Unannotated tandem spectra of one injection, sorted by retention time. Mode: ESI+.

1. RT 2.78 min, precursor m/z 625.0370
#mass/charge	Int. (%)
622.028	100
623.031	33
540.005	19
477.989	7
558.017	7
393.969	5
541.009	4
455.987	4
475.991	3

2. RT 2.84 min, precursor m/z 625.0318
#mass/charge	Int. (%)
622.028	100
623.031	35
540.006	16
477.990	9
558.016	6
393.971	5
455.987	4
475.995	4
541.009	3
415.973	3
331.955	3

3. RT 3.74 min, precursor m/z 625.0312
#mass/charge	Int. (%)
622.028	100
623.030	34
540.006	17
477.991	7
558.016	7
393.972	5
541.010	4
455.989	3

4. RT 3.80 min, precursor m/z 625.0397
#mass/charge	Int. (%)
622.028	100
623.030	33
540.006	13
477.987	8
393.972	6
558.016	5
541.010	4
475.992	4
455.986	3
331.954	3

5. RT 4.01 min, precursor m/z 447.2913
#mass/charge	Int. (%)
447.291	100
98.985	9
251.964	8
199.083	7
231.012	6
197.056	6
134.019	6
140.065	6

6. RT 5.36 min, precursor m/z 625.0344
#mass/charge	Int. (%)
622.028	100
623.031	37
540.006	18
558.016	8
477.987	7
475.992	6
331.956	5
413.976	5
393.972	4
455.990	4
415.973	4
541.008	4

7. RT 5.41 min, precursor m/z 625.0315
#mass/charge	Int. (%)
622.028	100
623.031	37
540.005	24
477.988	11
475.995	8
558.020	5
393.972	5
541.009	4
331.953	4
455.988	4
289.945	3

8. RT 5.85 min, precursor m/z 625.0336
#mass/charge	Int. (%)
622.028	100
623.031	46
540.003	18
477.989	8
558.017	8
541.007	7
413.975	5
475.992	5
333.947	4
351.962	4
393.971	4
455.988	3

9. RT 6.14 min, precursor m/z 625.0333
#mass/charge	Int. (%)
622.028	100
623.032	34
540.006	18
477.990	6
393.969	6
455.987	5
558.015	5
475.992	5
415.971	5
413.977	4

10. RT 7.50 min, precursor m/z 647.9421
#mass/charge	Int. (%)
133.085	100
177.113	63
221.139	55
89.059	53
377.214	51
333.189	37
421.242	35
178.117	20
481.263	19
485.348	19
239.149	17
171.011	17
283.179	15
289.163	15
441.320	14
457.312	14
199.128	14
200.105	12

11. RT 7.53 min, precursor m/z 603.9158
#mass/charge	Int. (%)
133.086	100
377.216	76
177.112	71
89.060	45
117.092	39
221.140	36
333.188	35
463.264	31
283.176	29
188.104	24
421.242	23
507.284	23
166.092	22
239.148	22
375.207	22
472.344	22
569.305	22
289.165	21

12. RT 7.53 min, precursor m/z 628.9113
#mass/charge	Int. (%)
628.910	100
133.084	32
377.217	27
389.249	18
221.140	17
371.236	16
177.115	16
117.092	15
333.189	15
378.196	14
391.186	12
376.206	12
564.370	12
290.171	11
378.223	11
613.338	11
144.080	10
331.179	10

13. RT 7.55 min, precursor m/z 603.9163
#mass/charge	Int. (%)
133.085	100
377.214	72
177.113	63
89.060	55
421.242	35
179.129	30
333.190	26
419.229	24
349.180	20
199.091	18
441.320	18
284.177	17
525.286	17
283.177	16
515.355	16
331.177	16
287.139	16
309.192	16

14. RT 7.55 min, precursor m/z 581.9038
#mass/charge	Int. (%)
177.114	100
133.086	59
89.060	46
333.191	31
221.139	28
289.159	24
377.216	24
413.283	23
331.171	21
463.258	21
422.241	21
301.211	21
516.358	17
443.291	16
239.151	15
375.189	15
485.348	15
455.339	14

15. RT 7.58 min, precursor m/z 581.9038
#mass/charge	Int. (%)
133.086	100
177.113	70
89.059	54
144.075	51
289.164	42
464.250	38
378.220	36
239.152	31
283.175	30
146.092	30
442.335	29
525.291	29
419.230	28
111.071	27
221.140	26
377.217	26
422.254	23
556.657	23

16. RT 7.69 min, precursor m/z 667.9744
#mass/charge	Int. (%)
389.251	100
331.211	97
429.291	80
117.092	78
506.337	77
313.201	72
621.418	65
447.290	62
182.968	55
390.244	55
170.036	54
175.133	52
371.241	51
505.329	51
97.063	49
158.133	49
563.384	49
564.384	49

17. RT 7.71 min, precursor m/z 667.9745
#mass/charge	Int. (%)
505.332	100
447.293	71
389.252	70
371.242	56
563.376	55
621.412	55
117.092	50
291.227	45
332.232	44
545.484	42
215.152	39
315.194	38
622.419	37
186.123	35
302.903	34
545.366	33
157.106	32
217.076	30

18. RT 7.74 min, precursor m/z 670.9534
#mass/charge	Int. (%)
670.956	100
447.294	25
505.333	16
389.244	14
331.206	13
487.346	12
448.294	11
621.422	11
621.377	11
233.176	10
371.242	10
313.188	10
193.157	9
257.156	9
184.072	8
661.464	8
135.102	8
190.047	8

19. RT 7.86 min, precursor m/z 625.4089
#mass/charge	Int. (%)
622.029	100
623.031	34
540.005	18
477.990	13
558.016	7
331.950	5
393.972	5
377.212	5
475.994	5
89.061	4
287.950	4
541.011	4
353.959	3
455.989	3
559.025	3
373.961	3

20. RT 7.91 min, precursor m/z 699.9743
#mass/charge	Int. (%)
699.976	100
389.250	26
505.331	25
447.294	22
175.133	16
563.372	16
371.248	14
313.202	13
117.091	13
429.291	10
331.248	9
233.176	8
679.454	8
203.107	7
217.073	7
504.326	7
619.358	7
505.273	7

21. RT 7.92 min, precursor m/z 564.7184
#mass/charge	Int. (%)
282.279	100
310.311	100
133.086	89
177.113	44
89.059	36
333.188	36
311.313	30
377.216	29
283.282	29
525.295	29
327.339	28
437.237	24
283.174	23
134.088	21
309.326	21
399.268	19
331.179	18
299.305	16

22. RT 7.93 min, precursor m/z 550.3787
#mass/charge	Int. (%)
133.085	100
177.111	85
89.060	36
377.212	35
283.171	34
221.138	30
507.278	23
527.385	23
421.237	23
525.287	23
334.200	19
287.151	19
465.264	18
259.111	18
378.218	18
471.330	17
289.161	16
333.187	16

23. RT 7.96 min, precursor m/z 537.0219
#mass/charge	Int. (%)
377.215	100
89.060	97
133.087	72
421.243	70
525.287	69
177.114	59
333.191	59
221.140	48
166.093	42
283.277	42
471.337	42
481.261	39
422.243	38
463.241	37
188.103	36
479.252	36
134.090	34

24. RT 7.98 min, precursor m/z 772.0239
#mass/charge	Int. (%)
133.086	100
177.113	93
89.059	32
377.212	26
333.187	24
221.141	23
421.239	20
283.174	18
117.093	17
309.190	17
166.091	17
188.104	17
239.148	14
175.097	14
375.199	13
772.024	12
87.043	11
222.138	11

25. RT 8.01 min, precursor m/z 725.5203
#mass/charge	Int. (%)
133.086	100
89.060	62
177.112	59
221.138	26
333.186	23
283.175	19
377.215	14
117.091	13
701.389	12
175.099	11
421.245	11
551.306	11
166.091	10
87.043	10
131.072	10
178.115	10
341.342	10
327.203	9

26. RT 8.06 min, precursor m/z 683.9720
#mass/charge	Int. (%)
133.086	100
177.113	80
89.060	45
377.215	32
333.189	26
421.242	21
221.139	20
117.091	19
188.104	15
144.077	14
283.174	14
419.224	13
239.148	13
210.116	12
463.249	12
289.159	11
178.117	11
309.193	11

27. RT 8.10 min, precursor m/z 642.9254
#mass/charge	Int. (%)
642.925	100
377.216	9
133.086	8
177.112	7
421.239	7
333.190	5
221.139	5
89.060	5
166.090	4
613.336	4
331.170	4
283.174	4
199.095	3
144.078	2
289.162	2
569.315	2
287.151	2
513.378	2

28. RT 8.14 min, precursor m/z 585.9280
#mass/charge	Int. (%)
554.369	100
133.087	88
89.058	64
177.112	49
283.173	37
554.872	30
333.189	27
239.154	27
584.368	26
465.262	23
421.236	22
457.296	22
155.099	21
227.088	21
554.551	21
289.159	20
583.438	20
195.143	20

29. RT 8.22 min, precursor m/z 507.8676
#mass/charge	Int. (%)
133.087	100
177.112	55
89.058	41
481.263	37
333.189	37
221.139	31
377.218	29
437.236	26
331.172	25
283.173	23
419.230	20
499.357	20
378.223	18
117.090	18
375.194	16
243.119	16
457.312	16
421.238	15

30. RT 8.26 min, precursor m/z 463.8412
#mass/charge	Int. (%)
133.087	100
437.237	97
333.187	74
377.220	53
221.134	45
289.160	38
438.236	34
435.216	34
89.060	32
428.252	31
131.073	30
102.062	29
170.972	29
234.967	29
349.174	28
173.075	28
268.810	28
327.027	28

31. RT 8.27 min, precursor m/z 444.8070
#mass/charge	Int. (%)
444.812	100
437.233	45
438.244	38
177.109	28
133.089	27
429.283	25
247.129	24
293.085	24
393.200	20
443.290	17

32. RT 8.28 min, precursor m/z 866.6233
#mass/charge	Int. (%)
866.623	100
845.651	2
140.080	1
495.286	1
283.268	1
283.178	1
466.304	1
127.149	1
204.073	1
687.507	1
752.288	1
89.061	1
177.111	1
864.582	1
863.575	1

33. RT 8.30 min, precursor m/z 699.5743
#mass/charge	Int. (%)
699.574	100
255.934	1

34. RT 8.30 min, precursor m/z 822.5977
#mass/charge	Int. (%)
822.598	100
177.111	1
133.087	1
109.073	1
802.616	1

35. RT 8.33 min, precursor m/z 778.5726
#mass/charge	Int. (%)
778.572	100
284.265	3
776.987	3
175.132	3
184.069	2
161.121	2
117.087	2
516.341	2
131.034	2
563.378	2
108.085	2
415.832	2
616.502	2
123.046	2
101.073	2
734.982	2
749.920	2
773.736	2

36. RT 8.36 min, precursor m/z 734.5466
#mass/charge	Int. (%)
734.546	100
133.091	2
125.098	2
184.072	2
180.135	2
204.076	2
235.960	2
458.229	2
728.995	2
329.150	2

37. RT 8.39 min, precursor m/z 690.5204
#mass/charge	Int. (%)
690.521	100
117.092	6
311.335	6
253.293	5
686.986	5
83.081	4
387.142	4
87.044	4
113.133	4
296.906	4
369.371	4
687.586	4
99.120	4
111.115	4
133.084	4
166.096	4
216.936	4
411.280	4

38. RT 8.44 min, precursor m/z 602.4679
#mass/charge	Int. (%)
602.471	100
163.145	23
367.288	21
267.083	20
93.115	18
178.008	18
192.021	18
294.170	18
345.211	18
255.932	17

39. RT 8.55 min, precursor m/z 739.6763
#mass/charge	Int. (%)
381.334	100
382.336	47
383.340	10
176.098	8
397.945	8
455.195	8
97.065	8
211.085	8
251.143	7
379.144	7
147.124	7
360.128	7
563.405	7
154.950	7
241.112	7
321.245	6
443.299	6
737.502	5

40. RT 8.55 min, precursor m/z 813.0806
#mass/charge	Int. (%)
447.290	100
175.135	75
233.174	73
679.461	65
505.334	61
563.373	58
313.197	50
117.090	48
621.419	43
622.414	42
389.248	41
506.339	41
157.121	41
795.551	38
737.498	35
680.458	34
545.374	33
809.658	33

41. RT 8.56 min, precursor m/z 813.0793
#mass/charge	Int. (%)
175.133	100
679.456	85
291.216	80
447.293	78
389.250	77
505.335	74
331.212	61
233.173	59
563.370	56
115.077	55
737.499	46
117.090	44
621.422	44
795.544	44
622.433	38
445.276	34
371.239	33
158.130	31

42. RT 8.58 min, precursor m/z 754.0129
#mass/charge	Int. (%)
87.046	100
233.168	76
117.094	69
163.096	53
733.992	48
754.023	44
261.167	42
347.171	41
203.126	39
441.293	39
649.411	39
111.112	37
170.028	36
338.194	36
733.484	35
200.126	34
741.544	34
209.154	33

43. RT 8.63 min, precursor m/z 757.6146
#mass/charge	Int. (%)
757.617	100
87.045	13
560.524	12
559.519	9
755.588	9
120.996	8
425.175	8
127.136	7
184.074	7
456.092	7
733.990	6
321.165	6
351.191	6
337.155	6
322.131	5

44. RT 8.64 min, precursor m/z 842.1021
#mass/charge	Int. (%)
117.090	100
235.184	97
447.299	94
233.181	92
679.472	84
564.381	81
175.136	79
505.330	73
291.219	71
211.109	70
215.142	63
253.189	63
186.120	60
559.507	60
373.908	59
504.284	59
312.971	57
378.818	57

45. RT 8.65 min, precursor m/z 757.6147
#mass/charge	Int. (%)
757.615	100
755.589	14
87.047	9
560.526	8
712.465	6
559.518	6
200.053	6
200.962	6
80.948	5
754.497	5
339.334	5
366.795	5
158.967	5
170.197	5
171.125	5
241.044	5
262.185	5
309.212	5

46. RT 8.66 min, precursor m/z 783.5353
#mass/charge	Int. (%)
87.044	100
203.129	68
261.166	60
117.092	48
247.010	48
418.250	40
255.166	39
417.253	36
175.133	35
765.480	34
204.137	32
278.944	31
769.668	31
184.986	30
161.964	29
124.080	28
190.921	28
233.172	28

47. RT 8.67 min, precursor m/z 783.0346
#mass/charge	Int. (%)
87.044	100
203.129	96
145.084	50
707.460	38
341.194	34
417.242	33
762.517	33
261.170	30
117.091	29
533.330	24
649.420	22
312.995	21
765.495	21
738.517	20
118.094	20
347.126	19
733.983	19
763.011	19

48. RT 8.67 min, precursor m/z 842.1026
#mass/charge	Int. (%)
175.133	100
233.174	90
117.090	84
447.293	65
795.541	62
563.381	47
389.248	44
505.339	43
679.460	39
621.426	35
559.522	32
186.124	32
159.138	31
622.429	30
371.243	27
448.292	26
496.333	24
313.196	21

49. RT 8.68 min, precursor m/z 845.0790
#mass/charge	Int. (%)
845.082	100
563.381	12
559.516	12
313.203	12
389.247	11
621.411	11
117.091	10
447.292	9
157.122	9
233.176	8
487.321	8
505.338	7
429.287	7
842.231	7
175.133	7
795.538	7
291.218	6
448.301	6

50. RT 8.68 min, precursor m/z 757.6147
#mass/charge	Int. (%)
757.616	100
755.549	8
755.600	6
317.887	4
169.195	4
233.030	4
255.113	3
188.986	3
219.111	3
339.140	3
629.480	3
654.455	3
730.384	3
371.382	3
409.271	3
704.789	3
184.072	3
170.030	2

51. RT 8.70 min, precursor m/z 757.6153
#mass/charge	Int. (%)
757.614	100
559.515	4
560.527	4
755.599	4
141.162	2
87.043	2
420.123	2
522.718	2
675.882	2
203.127	2
295.846	2
349.259	2
427.720	2
635.374	2
267.141	2
326.775	2
381.015	2
317.883	2

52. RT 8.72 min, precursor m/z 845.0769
#mass/charge	Int. (%)
845.081	100
175.133	24
505.331	16
563.379	14
313.200	14
389.249	12
621.424	11
680.465	10
843.575	10
186.127	10
233.174	10
737.498	9
564.375	9
292.220	9
447.296	9
372.246	8
506.335	8
117.088	8

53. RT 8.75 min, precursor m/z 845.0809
#mass/charge	Int. (%)
845.081	100
843.553	23
117.089	23
389.246	18
679.457	17
505.336	16
447.298	16
621.416	11
115.073	10
564.384	10
175.133	10
331.205	10
795.543	9
157.128	9
842.563	9
206.899	9
842.247	8
119.087	8

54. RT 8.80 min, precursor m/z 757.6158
#mass/charge	Int. (%)
757.616	100
756.991	1
756.490	1

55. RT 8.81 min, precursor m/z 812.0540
#mass/charge	Int. (%)
87.044	100
203.130	50
809.667	41
261.173	30
359.207	27
417.242	27
341.197	24
233.173	18
591.373	17
115.075	17
117.091	16
175.137	16
649.433	15
203.099	14
399.238	14
371.249	13
319.213	12
812.062	11

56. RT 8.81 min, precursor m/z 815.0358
#mass/charge	Int. (%)
815.032	100
87.043	19
591.365	11
533.323	8
813.068	7
145.087	7
317.880	7
200.121	7
792.030	7
724.454	6
762.536	6
766.498	6
261.171	6
86.993	6
117.097	6
534.429	6
700.181	6
89.052	5

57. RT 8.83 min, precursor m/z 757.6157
#mass/charge	Int. (%)
757.616	100
756.484	1
756.991	1

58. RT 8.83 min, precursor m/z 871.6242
#mass/charge	Int. (%)
117.091	100
175.135	74
447.296	69
563.376	68
233.174	62
679.452	62
389.253	60
621.423	58
505.334	47
737.498	45
795.540	41
115.075	37
738.503	34
349.259	32
186.125	32
622.424	32
313.194	31
855.573	31

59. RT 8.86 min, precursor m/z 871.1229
#mass/charge	Int. (%)
175.133	100
679.458	87
233.174	71
505.334	69
447.289	66
621.419	51
389.248	46
291.217	45
448.295	44
854.600	43
563.373	40
117.091	40
680.458	35
331.204	33
796.559	33
853.589	30
115.075	28
313.206	25

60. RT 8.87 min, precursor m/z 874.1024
#mass/charge	Int. (%)
874.102	100
563.372	17
447.289	13
389.245	10
737.498	10
621.418	9
795.541	9
251.189	9
872.602	8
505.334	8
679.455	7
331.210	7
564.382	7
233.176	6
623.430	6
115.075	6
739.499	6
796.542	6

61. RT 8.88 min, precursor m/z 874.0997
#mass/charge	Int. (%)
874.101	100
505.335	24
679.453	21
117.091	16
447.294	15
737.507	12
175.132	11
389.255	11
233.174	9
99.082	9
853.580	8
872.590	8
795.548	7
448.307	7
622.423	7
680.471	7
157.125	7
115.071	6

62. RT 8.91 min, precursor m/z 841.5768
#mass/charge	Int. (%)
87.044	100
203.131	42
233.173	36
841.574	33
145.088	28
417.250	24
261.164	22
341.191	22
229.145	17
204.131	16
259.066	15
117.088	15
380.754	15
115.077	15
666.713	14
505.340	14
359.199	13
185.121	13

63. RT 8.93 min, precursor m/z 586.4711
#mass/charge	Int. (%)
586.473	100
389.240	25
583.389	25
505.349	23
558.014	21
563.381	21
582.385	21
115.077	20
380.242	19
295.120	17
313.171	17
235.963	17
357.875	17
583.255	17
181.053	16
166.985	16
386.963	16
409.279	16

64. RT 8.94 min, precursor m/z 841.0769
#mass/charge	Int. (%)
87.044	100
203.129	71
204.130	51
841.082	38
175.131	36
255.161	35
417.243	35
765.481	31
261.170	30
823.536	30
399.234	29
157.119	27
475.285	27
133.084	24
591.363	24
117.090	24
708.453	23
649.416	22

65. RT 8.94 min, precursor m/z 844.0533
#mass/charge	Int. (%)
844.054	100
203.128	18
87.044	15
399.235	10
631.401	9
255.118	9
841.598	8
707.457	8
341.197	8
200.121	7
417.250	7
418.251	7
475.282	7
841.503	7
319.209	7
534.334	7
649.429	7
175.130	6

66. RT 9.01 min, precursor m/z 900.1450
#mass/charge	Int. (%)
233.174	100
175.132	77
313.199	74
117.091	69
447.292	69
505.330	65
679.458	50
621.413	46
737.498	43
389.253	38
291.214	36
563.377	36
853.586	35
487.326	34
561.362	29
564.373	25
622.421	24
795.541	22

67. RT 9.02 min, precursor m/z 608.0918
#mass/charge	Int. (%)
438.286	100
117.091	88
233.173	73
467.309	73
313.203	71
447.293	71
295.898	70
389.246	70
545.362	70
563.374	64
275.126	58
331.206	58
505.342	58
380.246	56
447.372	56
175.039	52
567.449	52
81.034	49

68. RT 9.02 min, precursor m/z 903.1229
#mass/charge	Int. (%)
903.122	100
389.249	15
505.329	13
621.420	12
175.131	9
901.620	9
563.380	9
796.549	8
738.503	8
679.466	8
117.092	7
506.335	7
429.277	6
564.379	6
622.449	6
115.074	6
233.173	6
447.290	6

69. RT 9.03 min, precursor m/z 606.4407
#mass/charge	Int. (%)
447.292	100
389.254	82
380.243	74
563.381	60
175.132	56
505.333	55
554.363	55
429.286	45
117.090	45
448.286	45
557.489	44
525.355	43
564.376	41
437.791	40
467.301	40
233.175	39
525.850	39
387.236	36

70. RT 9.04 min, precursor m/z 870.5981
#mass/charge	Int. (%)
87.043	100
203.129	96
870.592	69
233.173	45
115.074	33
417.243	33
573.361	33
200.121	30
707.454	28
319.213	27
261.169	25
457.276	23
320.213	22
475.289	22
765.494	22
117.074	21
341.196	21
229.133	21

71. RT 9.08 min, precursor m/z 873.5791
#mass/charge	Int. (%)
873.577	100
87.044	61
870.593	50
631.410	32
418.244	31
261.163	29
533.325	29
341.191	27
175.148	25
871.684	25
822.211	24
200.121	24
869.978	24
612.415	23
157.126	22
258.150	22
275.209	21
593.413	21

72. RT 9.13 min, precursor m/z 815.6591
#mass/charge	Int. (%)
815.656	100
813.642	12
233.172	6
117.093	6
182.201	4
156.182	4
172.114	3
605.716	3
659.340	3
126.134	3
175.135	3
87.044	3
525.873	3
219.925	3
494.365	3
768.289	3
812.660	3
291.214	3

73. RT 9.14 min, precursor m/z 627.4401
#mass/charge	Int. (%)
313.202	100
624.032	100
409.271	95
496.358	84
318.878	66
175.135	63
563.374	63
233.177	57
545.356	56
447.294	53
117.089	52
496.322	51
389.256	50
331.205	48
625.432	48
372.849	47
351.232	45
115.068	42

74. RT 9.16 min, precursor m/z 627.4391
#mass/charge	Int. (%)
313.201	100
389.254	99
175.136	71
621.420	67
503.314	63
467.300	62
563.383	61
625.900	55
505.333	53
438.289	51
624.035	48
233.187	47
253.925	47
496.335	46
255.166	41
371.242	41
99.080	40
429.285	40

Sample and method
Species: Homo sapiens
Acquired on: maXis
Study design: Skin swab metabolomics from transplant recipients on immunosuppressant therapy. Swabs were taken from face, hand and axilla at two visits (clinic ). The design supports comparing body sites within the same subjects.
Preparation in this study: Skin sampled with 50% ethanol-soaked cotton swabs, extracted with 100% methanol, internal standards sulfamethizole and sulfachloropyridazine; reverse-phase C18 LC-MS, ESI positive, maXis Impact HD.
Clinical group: transplant recipients, chronic illness
Material: axilla skin swab
Side: Left
Time: clinic visit
Method: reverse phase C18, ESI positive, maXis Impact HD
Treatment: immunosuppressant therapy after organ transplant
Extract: methanol 100%
Data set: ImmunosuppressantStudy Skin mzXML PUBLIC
